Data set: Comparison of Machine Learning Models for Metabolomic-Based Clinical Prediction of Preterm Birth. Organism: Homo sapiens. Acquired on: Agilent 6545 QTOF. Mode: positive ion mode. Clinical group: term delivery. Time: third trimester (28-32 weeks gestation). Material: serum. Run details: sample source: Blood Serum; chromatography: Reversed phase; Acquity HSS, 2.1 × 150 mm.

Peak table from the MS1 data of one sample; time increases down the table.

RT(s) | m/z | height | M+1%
293 | 525.303 | 8.2e2 | -
293 | 837.985 | 5.9e2 | -
293 | 655.735 | 5.2e2 | -
293 | 360.174 | 5.0e2 | -
293 | 844.491 | 4.5e2 | -
293 | 153.055 | 3.1e3 | 10
293 | 594.344 | 1.7e3 | -
293 | 140.107 | 1.3e3 | -
293 | 997.579 | 9.1e2 | 61
294 | 162.089 | 9.8e2 | -
294 | 809.972 | 7.2e2 | -
294 | 315.134 | 5.7e2 | -
294 | 227.088 | 6.3e2 | -
294 | 958.056 | 5.1e2 | -
294 | 948.550 | 4.8e2 | 100
294 | 182.088 | 4.8e2 | -
294 | 594.844 | 1.0e3 | -
295 | 650.380 | 1.3e3 | 22
295 | 899.533 | 1.0e3 | 63
295 | 706.414 | 6.8e2 | -
295 | 997.077 | 6.7e2 | -
295 | 865.506 | 6.2e2 | -
295 | 517.328 | 5.9e2 | -
295 | 281.185 | 5.6e2 | -
295 | 233.079 | 2.8e3 | 11
295 | 703.413 | 1.0e3 | -
295 | 583.351 | 5.8e2 | 81
295 | 221.078 | 1.6e3 | -
295 | 167.106 | 6.9e2 | -
295 | 628.395 | 5.0e2 | -
295 | 638.885 | 4.6e2 | -
296 | 199.094 | 3.2e3 | -
296 | 131.001 | 5.1e2 | -
296 | 340.178 | 1.3e3 | 29
296 | 516.827 | 7.8e2 | -
296 | 199.131 | 7.1e2 | -
296 | 920.539 | 6.6e2 | -
296 | 976.573 | 5.9e2 | -
296 | 601.350 | 4.9e2 | -
296 | 705.412 | 1.7e3 | -
296 | 657.371 | 7.5e2 | 44
296 | 865.005 | 5.4e2 | 87
296 | 247.093 | 4.8e2 | -
296 | 128.547 | 4.7e2 | -
297 | 329.156 | 1.2e3 | -
297 | 178.086 | 7.7e2 | -
297 | 572.360 | 6.3e2 | -
297 | 275.125 | 5.4e2 | -
297 | 169.086 | 1.9e3 | -
297 | 109.064 | 1.9e3 | -
297 | 490.321 | 1.6e3 | -
297 | 649.877 | 1.4e3 | 37
297 | 238.143 | 8.0e2 | -
297 | 435.219 | 6.7e2 | -
298 | 265.104 | 1.1e3 | -
298 | 288.033 | 1.1e3 | -
298 | 206.087 | 4.7e2 | -
298 | 140.596 | 4.6e2 | -
298 | 465.266 | 1.6e3 | -
298 | 121.088 | 5.1e2 | -
298 | 140.094 | 2.6e3 | -
298 | 705.912 | 1.3e3 | -
298 | 359.166 | 6.6e2 | -
298 | 210.111 | 5.4e2 | -
298 | 976.072 | 4.7e2 | -
298 | 566.330 | 4.5e2 | -
299 | 921.040 | 6.0e2 | 66
299 | 165.089 | 1.8e3 | -
299 | 196.095 | 1.0e3 | -
299 | 814.481 | 6.8e2 | 70
299 | 694.417 | 5.2e2 | -
299 | 639.387 | 5.0e2 | -
299 | 382.187 | 4.9e2 | -
300 | 760.945 | 1.6e3 | 39
300 | 281.099 | 9.3e2 | -
300 | 636.371 | 7.5e2 | -
300 | 768.454 | 5.2e2 | 66
300 | 271.115 | 1.6e3 | -
300 | 211.131 | 7.9e2 | -
300 | 627.894 | 5.1e2 | -
300 | 207.099 | 2.0e3 | -
300 | 750.453 | 4.6e2 | -
301 | 175.073 | 1.1e3 | -
301 | 691.413 | 6.2e2 | -
301 | 712.418 | 5.6e2 | -
301 | 816.480 | 1.7e3 | 50
301 | 109.101 | 2.9e3 | -
301 | 761.448 | 1.6e3 | 26
301 | 372.224 | 8.1e2 | -
302 | 362.189 | 1.3e3 | 30
302 | 219.063 | 9.5e2 | -
302 | 747.438 | 5.7e2 | 54
302 | 483.292 | 4.6e2 | -
302 | 105.033 | 1.4e3 | -
302 | 872.013 | 1.3e3 | 68
302 | 125.541 | 1.0e3 | -
302 | 712.919 | 5.1e2 | -
302 | 858.504 | 4.5e2 | -
302 | 153.091 | 1.9e3 | -
302 | 816.981 | 1.4e3 | -
302 | 125.096 | 6.7e2 | -
302 | 183.101 | 6.0e2 | -
302 | 131.001 | 5.2e2 | -
303 | 114.091 | 1.0e3 | -
303 | 171.101 | 8.2e2 | -
303 | 138.531 | 6.2e2 | -
303 | 188.128 | 5.8e2 | -
303 | 167.038 | 4.8e2 | -
303 | 361.182 | 1.3e3 | -
303 | 257.099 | 1.0e3 | -
303 | 215.127 | 9.2e2 | -
303 | 873.514 | 5.5e2 | -
303 | 802.479 | 4.7e2 | -
303 | 155.070 | 5.8e2 | -
304 | 247.093 | 2.7e3 | 15
304 | 927.548 | 1.5e3 | 65
304 | 767.952 | 4.9e2 | -
304 | 983.582 | 1.3e3 | 36
304 | 929.049 | 4.8e2 | -
304 | 925.548 | 4.7e2 | -
304 | 199.094 | 2.7e3 | -
304 | 872.515 | 1.6e3 | -
304 | 219.099 | 1.5e3 | -
304 | 244.108 | 6.9e2 | -
304 | 824.481 | 4.8e2 | -
305 | 534.346 | 7.7e2 | -
305 | 983.080 | 1.0e3 | -
305 | 509.291 | 9.4e2 | -
305 | 267.994 | 9.0e2 | -
305 | 212.059 | 5.5e2 | -
305 | 317.156 | 7.2e2 | -
305 | 279.083 | 5.1e2 | -
306 | 232.985 | 2.0e3 | -
306 | 177.089 | 1.6e3 | -
306 | 928.048 | 1.4e3 | -
306 | 124.557 | 1.3e3 | -
306 | 879.019 | 4.5e2 | 119
306 | 145.070 | 2.7e3 | -
306 | 199.131 | 6.7e2 | -
306 | 823.485 | 6.4e2 | 90
306 | 189.089 | 2.0e3 | -
306 | 384.203 | 9.6e2 | -
307 | 252.188 | 6.1e2 | -
307 | 287.146 | 1.1e3 | -
307 | 336.140 | 4.5e2 | -
308 | 984.083 | 7.8e2 | -
308 | 483.292 | 6.9e2 | -
308 | 935.054 | 5.0e2 | -
308 | 594.360 | 6.6e2 | -
309 | 109.101 | 1.5e3 | -
309 | 300.216 | 9.7e2 | -
309 | 223.130 | 6.4e2 | -
310 | 251.089 | 1.3e3 | -
310 | 157.134 | 1.0e3 | -
310 | 269.099 | 2.0e3 | -
310 | 297.180 | 5.0e2 | -
311 | 934.552 | 5.1e2 | -
311 | 583.329 | 1.3e3 | 31
311 | 406.215 | 1.0e3 | -
311 | 150.091 | 9.3e2 | -
311 | 164.104 | 1.1e3 | -
311 | 240.121 | 8.2e2 | -
312 | 249.109 | 1.9e3 | -
312 | 405.208 | 1.1e3 | -
312 | 131.085 | 6.3e2 | -
312 | 210.111 | 5.6e2 | -
312 | 210.065 | 3.3e3 | 9
312 | 190.081 | 3.1e3 | 13
313 | 267.156 | 6.5e2 | -
313 | 128.026 | 5.5e2 | -
313 | 553.318 | 5.1e2 | -
313 | 135.044 | 8.3e2 | -
313 | 167.107 | 6.3e2 | -
313 | 211.102 | 6.0e2 | -
313 | 107.513 | 5.5e2 | -
313 | 263.125 | 1.9e3 | -
313 | 245.117 | 6.6e2 | -
314 | 436.259 | 8.3e2 | -
314 | 217.107 | 7.3e2 | -
314 | 194.118 | 6.8e2 | -
314 | 291.112 | 1.7e3 | -
314 | 135.080 | 5.7e2 | -
314 | 729.250 | 4.6e2 | -
315 | 209.115 | 1.7e3 | -
315 | 299.182 | 8.0e2 | -
315 | 283.151 | 5.5e2 | -
315 | 140.107 | 4.9e2 | -
315 | 698.785 | 3.0e3 | 71
315 | 725.744 | 8.1e2 | 44
315 | 717.758 | 3.1e3 | 72
315 | 720.767 | 2.8e3 | 73
315 | 317.192 | 2.4e3 | -
315 | 207.159 | 1.3e3 | -
315 | 316.172 | 1.0e3 | -
315 | 731.756 | 5.0e2 | 82
315 | 266.174 | 4.9e2 | -
315 | 241.141 | 4.8e2 | -
315 | 736.733 | 4.7e2 | 71
316 | 243.120 | 8.9e2 | -
316 | 728.749 | 5.1e2 | -
316 | 996.589 | 4.8e2 | -
316 | 284.185 | 4.7e2 | -
316 | 200.128 | 4.7e2 | -
316 | 283.115 | 2.4e3 | -
316 | 428.229 | 7.0e2 | -
316 | 222.110 | 6.9e2 | -
316 | 726.244 | 6.1e2 | 59
316 | 186.149 | 5.9e2 | -
316 | 123.057 | 9.0e2 | -
317 | 295.151 | 3.1e3 | 12
317 | 208.130 | 2.2e3 | -
317 | 279.120 | 1.8e3 | -
317 | 321.130 | 1.1e3 | -
317 | 297.130 | 9.6e2 | -
317 | 386.241 | 8.4e2 | -
317 | 139.112 | 5.1e2 | -
317 | 231.158 | 2.4e3 | -
317 | 206.115 | 1.3e3 | -
317 | 497.308 | 6.3e2 | -
318 | 144.062 | 8.2e2 | -
318 | 343.172 | 2.8e3 | 15
318 | 253.104 | 1.9e3 | -
318 | 329.156 | 1.1e3 | -
319 | 184.206 | 4.9e2 | -
319 | 479.281 | 2.9e3 | 22
320 | 288.126 | 4.6e2 | -
320 | 450.241 | 6.8e2 | -
320 | 327.177 | 5.5e2 | -
320 | 223.094 | 2.9e3 | 12
320 | 231.023 | 2.2e3 | -
320 | 267.156 | 1.4e3 | -
320 | 245.114 | 1.1e3 | -
320 | 449.234 | 9.4e2 | -
320 | 103.955 | 5.2e2 | -
321 | 197.078 | 1.3e3 | -
321 | 265.104 | 8.4e2 | -
321 | 200.128 | 6.3e2 | -
322 | 221.115 | 2.8e3 | 14
322 | 125.541 | 2.7e3 | -
322 | 325.125 | 2.0e3 | -
322 | 385.158 | 5.5e2 | -
322 | 719.444 | 4.5e2 | -
323 | 249.109 | 1.8e3 | 16
323 | 293.135 | 1.5e3 | -
323 | 171.102 | 1.3e3 | -
323 | 163.073 | 7.7e2 | -
323 | 275.088 | 4.6e2 | -
323 | 209.048 | 1.8e3 | -
323 | 266.047 | 8.6e2 | -
323 | 167.038 | 5.4e2 | -
323 | 190.075 | 5.1e2 | -
324 | 125.096 | 8.3e2 | -
324 | 116.536 | 4.8e2 | -
324 | 208.065 | 4.5e2 | -
324 | 207.099 | 2.5e3 | -
324 | 153.091 | 2.0e3 | -
324 | 272.185 | 1.3e3 | -
324 | 197.117 | 1.2e3 | -
324 | 277.141 | 9.7e2 | -
324 | 311.145 | 6.4e2 | -
325 | 112.084 | 9.2e2 | -
325 | 213.121 | 1.4e3 | -
325 | 619.750 | 1.3e3 | 63
325 | 638.723 | 1.3e3 | 65
325 | 331.171 | 6.1e2 | -
326 | 183.101 | 7.2e2 | -
326 | 630.741 | 5.8e2 | 74
326 | 126.043 | 5.0e2 | -
326 | 286.201 | 4.9e2 | -
327 | 247.087 | 1.3e3 | -
327 | 107.070 | 6.2e2 | -
327 | 121.557 | 7.0e2 | -
327 | 399.234 | 4.7e2 | -
327 | 221.078 | 2.0e3 | -
327 | 523.308 | 1.8e3 | -
327 | 101.043 | 7.8e2 | -
327 | 158.002 | 4.5e2 | -
327 | 147.044 | 4.5e2 | -
328 | 425.300 | 1.6e3 | 25
328 | 283.114 | 1.2e3 | -
328 | 373.182 | 9.6e2 | -
328 | 494.267 | 4.9e2 | -
328 | 493.260 | 7.1e2 | -
328 | 241.705 | 6.2e2 | -
329 | 241.104 | 2.2e3 | -
329 | 223.169 | 1.5e3 | -
329 | 124.533 | 4.8e2 | -
329 | 123.080 | 1.8e3 | -
329 | 213.050 | 7.4e2 | -
329 | 608.376 | 5.1e2 | -
329 | 287.146 | 2.7e3 | 14
329 | 279.120 | 2.1e3 | -
329 | 241.204 | 1.9e3 | -
329 | 343.172 | 1.8e3 | 18
329 | 386.240 | 4.9e2 | -
330 | 273.169 | 2.0e3 | -
330 | 182.190 | 9.2e2 | -
330 | 109.064 | 4.7e2 | -
330 | 253.104 | 1.2e3 | -
330 | 251.087 | 4.6e2 | -
330 | 134.547 | 1.9e3 | -
330 | 211.094 | 1.3e3 | -
330 | 233.076 | 1.0e3 | -
330 | 227.059 | 9.6e2 | -
331 | 214.143 | 6.2e2 | -
331 | 309.166 | 4.6e2 | -
331 | 253.140 | 2.7e3 | 14
331 | 227.126 | 1.8e3 | -
331 | 284.057 | 5.6e2 | -
331 | 375.198 | 7.0e2 | -
331 | 345.187 | 5.8e2 | -
332 | 215.127 | 8.8e2 | -
332 | 277.102 | 5.7e2 | -
332 | 567.334 | 1.2e3 | -
332 | 497.308 | 4.7e2 | -
332 | 263.125 | 5.9e2 | -
333 | 291.120 | 8.8e2 | -
333 | 299.182 | 6.0e2 | -
333 | 154.123 | 5.4e2 | -
333 | 295.115 | 4.6e2 | -
333 | 329.156 | 7.7e2 | -
334 | 101.060 | 1.6e3 | -
334 | 235.154 | 1.8e3 | -
334 | 160.991 | 2.1e3 | -
334 | 202.017 | 1.9e3 | -
334 | 208.035 | 7.9e2 | -
334 | 225.146 | 7.6e2 | -
334 | 234.993 | 7.5e2 | -
334 | 137.054 | 6.8e2 | -
334 | 339.018 | 4.5e2 | -
335 | 269.136 | 2.9e3 | 13
335 | 241.104 | 2.4e3 | -
335 | 217.989 | 2.3e3 | -
335 | 283.151 | 1.6e3 | -
335 | 197.115 | 1.2e3 | -
335 | 179.002 | 1.0e3 | -
335 | 259.016 | 5.5e2 | -
335 | 252.180 | 5.3e2 | -
335 | 262.987 | 5.3e2 | -
335 | 206.996 | 5.6e2 | -
335 | 563.198 | 1.4e3 | 22
336 | 403.228 | 5.5e2 | -
337 | 271.115 | 3.4e3 | 14
337 | 281.099 | 1.2e3 | -
337 | 208.130 | 5.3e2 | -
337 | 267.120 | 2.0e3 | -
337 | 172.028 | 1.5e3 | -
337 | 71.086 | 8.7e2 | -
337 | 245.174 | 8.3e2 | -
337 | 211.101 | 7.6e2 | -
337 | 611.360 | 6.6e2 | -
338 | 99.080 | 2.4e3 | -
338 | 292.070 | 1.6e3 | -
338 | 235.093 | 1.4e3 | -
338 | 161.065 | 9.9e2 | -
338 | 351.111 | 8.3e2 | -
338 | 307.151 | 8.3e2 | -
338 | 201.096 | 7.9e2 | -
338 | 202.112 | 7.5e2 | -
338 | 434.158 | 6.3e2 | -
338 | 117.091 | 6.0e2 | -
338 | 291.051 | 5.9e2 | -
338 | 209.079 | 5.0e2 | -
338 | 217.081 | 2.8e3 | -
338 | 191.128 | 2.6e3 | 12
338 | 218.087 | 1.7e3 | -
338 | 465.199 | 1.1e3 | -
338 | 126.549 | 8.1e2 | -
338 | 296.155 | 6.1e2 | -
338 | 109.101 | 1.1e3 | -
338 | 156.068 | 7.8e2 | -
338 | 112.990 | 7.0e2 | -
338 | 155.107 | 5.7e2 | -
339 | 136.056 | 7.3e2 | -
339 | 488.281 | 5.2e2 | -
339 | 419.224 | 7.7e2 | -
339 | 127.111 | 5.8e2 | -
339 | 303.119 | 5.3e2 | -
339 | 275.101 | 1.9e3 | -
339 | 167.117 | 7.0e2 | -
340 | 177.088 | 1.8e3 | -
340 | 184.206 | 8.6e2 | -
340 | 191.031 | 7.8e2 | -
340 | 273.120 | 7.6e2 | -
340 | 234.112 | 1.9e3 | -
340 | 186.221 | 1.2e3 | -
340 | 188.107 | 5.6e2 | -
340 | 235.130 | 5.3e2 | -
341 | 142.122 | 6.3e2 | -
341 | 122.096 | 6.8e2 | -
341 | 139.112 | 4.5e2 | -
342 | 205.083 | 2.9e3 | 11
342 | 220.131 | 8.3e2 | -
342 | 181.120 | 7.5e2 | -
342 | 243.157 | 5.1e2 | -
343 | 239.161 | 6.7e2 | -
343 | 90.507 | 1.3e3 | -
343 | 207.159 | 1.3e3 | -
343 | 123.091 | 4.8e2 | -
344 | 333.144 | 3.2e3 | 19
